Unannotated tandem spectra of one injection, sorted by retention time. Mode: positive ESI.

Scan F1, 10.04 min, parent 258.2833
{256.300, 50} {256.261, 100} {240.271, 41} {239.145, 49} {197.917, 43} {193.094, 38} {172.114, 37} {146.070, 54} {143.972, 41} {88.949, 40}

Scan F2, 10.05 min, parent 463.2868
{463.285, 100} {460.277, 49} {452.777, 33} {366.928, 23} {337.724, 24} {326.874, 25} {270.309, 24} {252.871, 26} {217.053, 26} {189.015, 22}

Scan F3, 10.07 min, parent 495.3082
{493.554, 22} {492.547, 47} {489.167, 15} {453.810, 18} {430.912, 16} {362.924, 25} {294.937, 17} {226.951, 100} {158.961, 19}

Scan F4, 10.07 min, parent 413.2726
{411.477, 41} {411.287, 24} {410.476, 100} {410.287, 22} {371.167, 33} {369.168, 26} {209.041, 28} {188.210, 22} {159.118, 26} {109.102, 35}

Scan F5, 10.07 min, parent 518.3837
{475.330, 24} {474.317, 37} {473.318, 100} {452.386, 25} {451.375, 35} {417.259, 19} {362.195, 22} {361.189, 68} {305.130, 49} {249.068, 41}

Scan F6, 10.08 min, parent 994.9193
{874.895, 7} {524.608, 18} {523.592, 50} {522.664, 7} {522.596, 100} {498.894, 9} {473.307, 10} {430.920, 7} {311.931, 8} {226.950, 30}

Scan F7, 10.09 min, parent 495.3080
{495.301, 100} {493.546, 1} {493.289, 1} {492.561, 1} {459.799, 1} {387.133, 1} {362.928, 1} {315.856, 1} {226.952, 6} {213.165, 1}

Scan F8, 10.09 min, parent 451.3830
{449.799, 53} {449.293, 100} {448.779, 72} {419.748, 99} {413.308, 61} {391.118, 61} {321.915, 55} {263.994, 67} {226.963, 51} {145.101, 64}

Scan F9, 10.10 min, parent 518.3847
{474.306, 26} {473.315, 100} {452.373, 33} {451.378, 100} {449.795, 23} {362.191, 23} {361.191, 73} {305.977, 25} {270.317, 49} {248.092, 23}

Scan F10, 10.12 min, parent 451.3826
{449.254, 52} {449.197, 100} {448.754, 63} {448.227, 47} {448.194, 57} {419.258, 79} {413.274, 95} {276.939, 56} {179.103, 69} {129.089, 49}

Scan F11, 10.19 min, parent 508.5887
{508.583, 100} {506.823, 2} {506.573, 3} {505.330, 2} {414.778, 3} {371.165, 4} {306.898, 3} {226.956, 5} {158.966, 2} {133.086, 2}

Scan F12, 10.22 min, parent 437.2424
{437.238, 100} {434.289, 13} {434.132, 5} {424.917, 7} {371.165, 5} {336.168, 6} {320.869, 12} {301.171, 8} {285.147, 5} {184.881, 5}

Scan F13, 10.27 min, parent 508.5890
{506.561, 84} {506.331, 60} {438.235, 67} {307.897, 77} {306.894, 82} {283.167, 59} {261.140, 65} {232.137, 84} {226.949, 100} {225.126, 66}

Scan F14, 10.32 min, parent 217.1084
{215.123, 68} {215.089, 100} {157.086, 67} {140.127, 61} {80.996, 98}

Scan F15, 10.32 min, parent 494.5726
{492.815, 27} {492.555, 73} {491.309, 32} {460.778, 36} {427.266, 29} {414.268, 30} {288.923, 45} {226.951, 100} {217.051, 27} {158.964, 30}

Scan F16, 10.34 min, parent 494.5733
{492.802, 37} {492.547, 100} {492.377, 38} {492.306, 49} {474.280, 49} {430.908, 34} {242.283, 34} {226.954, 62} {158.965, 59} {157.101, 36}

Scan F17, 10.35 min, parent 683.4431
{683.437, 100} {681.450, 9} {613.349, 7} {483.256, 8} {436.992, 8} {389.231, 7} {247.033, 7} {226.953, 8} {185.051, 8} {137.129, 7}

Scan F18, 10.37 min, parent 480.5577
{478.287, 74} {441.303, 100} {387.858, 52} {293.245, 59} {284.323, 51} {256.301, 70} {243.943, 59} {228.270, 63} {209.036, 62} {193.050, 48}

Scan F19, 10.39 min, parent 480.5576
{478.504, 40} {441.298, 100} {289.082, 34} {285.849, 38} {277.144, 37} {243.947, 38} {242.283, 61} {229.266, 55} {128.868, 36} {45.917, 36}

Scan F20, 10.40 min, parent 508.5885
{453.801, 62} {441.294, 53} {371.159, 51} {306.892, 100} {288.920, 51} {256.303, 52} {256.262, 73} {216.933, 51} {207.107, 56} {199.103, 52}

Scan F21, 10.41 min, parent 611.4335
{609.351, 84} {609.087, 57} {600.477, 69} {501.174, 57} {349.169, 55} {320.862, 100} {301.237, 72} {270.986, 59} {207.041, 63} {122.094, 56}

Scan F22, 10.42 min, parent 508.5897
{508.582, 100} {506.566, 5} {393.243, 5} {323.876, 5} {306.890, 9} {284.331, 6} {271.319, 4} {271.085, 5} {226.949, 8} {200.093, 5}

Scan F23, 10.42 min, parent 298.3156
{296.154, 41} {259.288, 43} {258.281, 38} {252.881, 40} {214.129, 46} {185.895, 51} {184.889, 100} {140.920, 48}

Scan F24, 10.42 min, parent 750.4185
{748.513, 7} {747.854, 8} {747.563, 7} {746.861, 24} {713.376, 8} {712.375, 14} {711.382, 45} {710.381, 26} {709.379, 100} {226.952, 9}

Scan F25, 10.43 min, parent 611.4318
{609.360, 100} {608.948, 76} {607.610, 48} {601.444, 69} {577.387, 49} {574.350, 54} {507.311, 55} {173.150, 49} {125.106, 51} {122.099, 86}

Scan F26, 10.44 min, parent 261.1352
{259.286, 100} {259.069, 49} {215.889, 58} {126.048, 67}

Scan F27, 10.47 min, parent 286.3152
{286.312, 100} {284.332, 9} {284.296, 13} {268.305, 4} {248.246, 3} {246.881, 3} {244.087, 4} {220.992, 3} {217.113, 3} {204.862, 3}

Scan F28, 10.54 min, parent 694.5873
{691.522, 61} {677.599, 67} {475.403, 69} {420.346, 100} {418.330, 89} {369.245, 54} {311.288, 68} {226.953, 61} {158.963, 66} {137.060, 64}

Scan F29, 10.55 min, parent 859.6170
{806.872, 12} {688.726, 9} {450.266, 17} {449.266, 9} {443.303, 12} {442.303, 34} {441.298, 100} {388.845, 9} {200.946, 11} {158.965, 12}

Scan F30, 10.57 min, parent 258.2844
{256.297, 50} {256.264, 100} {256.051, 46} {240.147, 50} {232.056, 51} {174.875, 50} {174.057, 63} {57.079, 56}

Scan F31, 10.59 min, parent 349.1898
{347.173, 94} {347.144, 83} {346.381, 100} {335.329, 80} {331.269, 83} {328.318, 85} {290.186, 96} {227.206, 85} {190.083, 76} {161.100, 83}

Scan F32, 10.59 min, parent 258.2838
{258.280, 100} {256.265, 18} {235.085, 20} {233.909, 19} {223.162, 19} {217.878, 18} {213.209, 20} {200.079, 20} {188.981, 22} {183.172, 18}

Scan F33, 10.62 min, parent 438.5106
{438.504, 100} {430.734, 12} {430.685, 10} {371.155, 14} {315.156, 12} {240.253, 9} {228.267, 9} {216.269, 10} {186.884, 10} {185.887, 10}

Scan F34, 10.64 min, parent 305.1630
{305.159, 100} {303.185, 7} {303.148, 11} {303.108, 5} {285.234, 5} {256.724, 7} {240.907, 6} {238.900, 6} {163.102, 6} {156.899, 6}

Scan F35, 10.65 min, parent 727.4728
{687.433, 45} {686.433, 75} {685.440, 100} {524.830, 39} {456.835, 55} {344.883, 39} {252.878, 58} {226.953, 61} {216.927, 39} {158.966, 82}

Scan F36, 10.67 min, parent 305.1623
{303.140, 100} {303.106, 99} {259.070, 51} {158.963, 50}

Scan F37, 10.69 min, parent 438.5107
{436.278, 58} {436.223, 56} {372.167, 70} {371.159, 65} {353.979, 64} {325.690, 52} {321.857, 86} {303.157, 60} {242.286, 100} {210.122, 67}

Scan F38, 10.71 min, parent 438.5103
{436.476, 42} {390.174, 43} {389.424, 42} {372.171, 43} {371.164, 60} {350.181, 43} {273.064, 42} {253.879, 63} {242.287, 100} {232.126, 44}

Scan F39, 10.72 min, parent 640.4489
{640.446, 100} {638.678, 17} {555.813, 12} {488.332, 13} {430.936, 14} {362.923, 16} {283.263, 22} {273.199, 15} {226.951, 22} {200.952, 13}

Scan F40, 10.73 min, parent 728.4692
{728.463, 100} {689.422, 41} {685.437, 70} {621.874, 37} {615.913, 38} {516.740, 38} {352.905, 40} {322.862, 46} {320.862, 41} {226.955, 99}

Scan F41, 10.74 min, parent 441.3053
{439.506, 58} {439.239, 1} {438.503, 100} {438.239, 3} {437.236, 2} {371.161, 1} {306.898, 2} {265.961, 1} {226.953, 3} {214.250, 2}

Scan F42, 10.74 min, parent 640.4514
{640.443, 100} {638.471, 16} {638.408, 10} {637.352, 9} {570.320, 8} {569.325, 10} {430.911, 15} {267.163, 9} {226.953, 14} {158.965, 11}

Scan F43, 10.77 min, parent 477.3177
{475.336, 100} {475.295, 88} {475.225, 82} {474.822, 85} {474.427, 71} {459.295, 80} {293.180, 75} {252.886, 92} {226.957, 91} {109.088, 100}

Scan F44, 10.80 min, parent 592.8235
{590.590, 38} {590.440, 31} {525.296, 60} {456.841, 47} {443.538, 31} {325.364, 35} {254.882, 30} {252.879, 100} {209.163, 35} {173.083, 36}

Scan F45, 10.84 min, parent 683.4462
{615.393, 49} {613.334, 100} {606.881, 53} {551.330, 50} {456.829, 51} {441.315, 48} {391.224, 48} {347.125, 53} {226.954, 85} {163.160, 49}

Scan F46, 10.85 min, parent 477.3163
{475.807, 88} {475.319, 100} {474.345, 51} {459.270, 64} {434.338, 56} {431.350, 65} {343.121, 51} {307.196, 62} {270.971, 58} {226.955, 57}

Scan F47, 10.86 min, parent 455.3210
{453.518, 19} {453.329, 100} {453.290, 25} {452.220, 17} {388.841, 24} {343.774, 17} {320.870, 26} {239.148, 16} {232.814, 19} {221.971, 16}

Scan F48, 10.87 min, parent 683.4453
{681.415, 86} {679.585, 100} {650.402, 70} {613.338, 83} {456.851, 68} {431.267, 75} {313.331, 68} {300.908, 71} {226.945, 99} {90.978, 78}

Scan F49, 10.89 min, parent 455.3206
{453.332, 51} {453.288, 65} {453.223, 41} {369.195, 42} {324.351, 38} {320.861, 100} {187.040, 64} {184.893, 65} {158.078, 43} {144.100, 37}

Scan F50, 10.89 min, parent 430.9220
{429.318, 37} {390.346, 8} {320.861, 12} {311.291, 11} {307.214, 9} {227.953, 18} {226.952, 100} {184.882, 8} {158.965, 8} {145.034, 8}

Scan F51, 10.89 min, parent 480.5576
{450.226, 32} {442.288, 39} {441.295, 100} {391.846, 32} {351.358, 31} {275.169, 34} {256.306, 30} {244.291, 30} {242.292, 28} {206.998, 34}

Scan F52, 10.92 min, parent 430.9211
{429.404, 7} {429.323, 21} {429.237, 9} {428.736, 8} {362.933, 8} {311.291, 8} {226.952, 100} {195.116, 7} {164.988, 9} {158.965, 14}

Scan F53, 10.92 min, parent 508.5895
{508.582, 100} {506.566, 8} {505.342, 6} {451.793, 4} {441.302, 7} {437.240, 5} {371.157, 5} {256.300, 5} {230.929, 4} {226.954, 6}

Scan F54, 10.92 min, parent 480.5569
{477.211, 39} {441.300, 100} {436.120, 40} {343.229, 47} {312.209, 45} {289.190, 55} {265.963, 42} {256.294, 41} {248.205, 43} {158.965, 70}

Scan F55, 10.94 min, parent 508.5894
{441.292, 100} {439.159, 62} {437.226, 61} {350.144, 65} {270.313, 66} {257.305, 77} {256.304, 82} {249.209, 72} {216.922, 61} {166.089, 67}

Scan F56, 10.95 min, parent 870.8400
{867.559, 14} {567.885, 15} {566.894, 17} {456.321, 14} {455.311, 23} {441.296, 15} {439.500, 33} {438.504, 100} {437.771, 19} {226.948, 32}

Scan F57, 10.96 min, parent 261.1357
{259.114, 100} {258.279, 36} {222.984, 33} {180.991, 40} {176.854, 39} {167.086, 50} {146.066, 34} {113.148, 40}

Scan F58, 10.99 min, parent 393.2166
{373.233, 64} {362.193, 74} {354.811, 56} {346.790, 100} {276.846, 59} {252.747, 69} {226.953, 90} {156.994, 60} {138.867, 56} {137.060, 71}

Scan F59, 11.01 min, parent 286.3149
{286.314, 100} {284.299, 5} {268.297, 9} {243.887, 9} {162.014, 7}

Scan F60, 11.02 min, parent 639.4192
{637.446, 66} {637.392, 99} {597.516, 63} {569.324, 100} {471.343, 61} {432.911, 63} {432.880, 63} {364.925, 82} {283.260, 63} {135.112, 66}

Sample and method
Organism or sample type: Cyanobacteria
Acquired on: maXis
Study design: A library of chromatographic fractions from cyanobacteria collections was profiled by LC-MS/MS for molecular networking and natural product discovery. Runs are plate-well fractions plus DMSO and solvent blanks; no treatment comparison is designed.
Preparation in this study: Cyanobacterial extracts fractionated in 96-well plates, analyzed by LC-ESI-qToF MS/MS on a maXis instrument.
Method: LC-ESI-qToF MS/MS, maXis
Data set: Cyanobacteria
Repository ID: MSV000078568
